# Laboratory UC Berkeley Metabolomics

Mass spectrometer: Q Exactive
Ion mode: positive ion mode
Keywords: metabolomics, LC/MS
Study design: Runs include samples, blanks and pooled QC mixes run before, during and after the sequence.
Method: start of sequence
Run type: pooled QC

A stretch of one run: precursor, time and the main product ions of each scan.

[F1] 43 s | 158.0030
55.9349 (0.13) / 56.9427 (0.05) / 72.9373 (0.14) / 78.9972 (0.21) / 84.9598 (0.06) / 88.9685 (0.03) / 90.9477 (0.10) / 90.9767 (0.09) / 97.0077 (0.40) / 97.0649 (0.03) / 97.9689 (0.03) / 98.0965 (0.03) / 106.9921 (1.00) / 107.9506 (0.06) / 111.9685 (0.07) / 112.0759 (0.02) / 112.9669 (0.03) / 113.9639 (0.68) / 125.0028 (0.94) / 125.9612 (0.03) / 128.9510 (0.25) / 129.9793 (0.02) / 131.9746 (0.14) / 135.9457 (0.10) / 141.9588 (0.05) / 146.9612 (0.06) / 153.9559 (0.04) / 158.0030 (0.05)

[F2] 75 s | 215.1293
65.0791 (0.01) / 80.9481 (0.11) / 90.9766 (0.01) / 95.0655 (0.01) / 111.9699 (0.01) / 169.1087 (0.02) / 182.9480 (0.01) / 215.1293 (1.00)

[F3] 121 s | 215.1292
80.9480 (0.30) / 90.9113 (0.03) / 90.9766 (0.08) / 91.1258 (0.04) / 141.0964 (0.04) / 145.8642 (0.04) / 184.8927 (0.04) / 215.1293 (1.00)

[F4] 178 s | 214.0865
77.9895 (0.03) / 79.1107 (0.03) / 82.9404 (0.04) / 88.0758 (0.07) / 154.0864 (0.04) / 168.1020 (0.04) / 171.1956 (0.03) / 173.1997 (0.03) / 197.1168 (0.03) / 214.0865 (1.00)

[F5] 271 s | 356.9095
54.9340 (0.04) / 59.9351 (0.04) / 77.9362 (0.06) / 88.9885 (0.04) / 90.9767 (1.00) / 204.1621 (0.06) / 220.9348 (0.67) / 226.8667 (0.05) / 239.8396 (0.06) / 247.0647 (0.05) / 260.1823 (0.05) / 279.0445 (0.05) / 288.9225 (0.30)

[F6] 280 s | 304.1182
59.8879 (0.03) / 80.9480 (0.05) / 84.1021 (0.04) / 90.9767 (1.00) / 126.1354 (0.03) / 128.9535 (0.05) / 177.0986 (0.03) / 191.7898 (0.04) / 216.1020 (0.08) / 236.9066 (0.05) / 258.1126 (0.52) / 259.1153 (0.05) / 259.7513 (0.05) / 261.0553 (0.05) / 304.1180 (0.52)

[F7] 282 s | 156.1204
58.0656 (0.02) / 59.0316 (0.03) / 62.9901 (0.02) / 72.0811 (0.02) / 75.0263 (0.04) / 77.0420 (0.11) / 78.9973 (0.05) / 87.0625 (0.15) / 93.0366 (0.07) / 95.0855 (0.03) / 97.0077 (0.08) / 97.0647 (0.06) / 105.0731 (1.00) / 106.0727 (0.06) / 106.0765 (0.04) / 106.9921 (0.22) / 109.1013 (0.05) / 113.1075 (0.03) / 114.0916 (0.02) / 115.0940 (0.09) / 115.9642 (0.03) / 121.0682 (0.03) / 125.0028 (0.24) / 133.1046 (0.28)

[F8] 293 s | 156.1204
59.0316 (0.03) / 62.9901 (0.04) / 72.0811 (0.02) / 75.0263 (0.04) / 77.0419 (0.09) / 87.0626 (0.12) / 93.0367 (0.07) / 97.0077 (0.04) / 97.0649 (0.03) / 105.0732 (1.00) / 106.0728 (0.06) / 106.0765 (0.04) / 106.9921 (0.14) / 107.0702 (0.02) / 109.1014 (0.02) / 113.1076 (0.03) / 115.0940 (0.07) / 115.9643 (0.03) / 125.0028 (0.14) / 133.1047 (0.30)

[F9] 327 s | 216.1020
80.9480 (1.00) / 90.9767 (0.24) / 176.9720 (0.02) / 188.1074 (0.07) / 216.1020 (0.68)

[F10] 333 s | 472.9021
62.0820 (0.03) / 64.9778 (1.00) / 84.9814 (0.04) / 90.9766 (0.11) / 135.0035 (0.04) / 200.9527 (0.74) / 226.9509 (0.06) / 261.8930 (0.04) / 311.0081 (0.04)

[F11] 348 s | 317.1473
268.0969 (0.11) / 269.1002 (0.25) / 270.1030 (1.00) / 271.1054 (0.23) / 286.1071 (0.03) / 287.1107 (0.09) / 288.1136 (0.34) / 289.1160 (0.09)

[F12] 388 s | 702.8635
90.9767 (0.59) / 102.0200 (0.05) / 158.9641 (0.73) / 167.0275 (0.04) / 226.9515 (1.00) / 229.2919 (0.06) / 294.9386 (0.08) / 346.0659 (0.05) / 362.9281 (0.08) / 434.3699 (0.06) / 438.9302 (0.05) / 590.0060 (0.06)
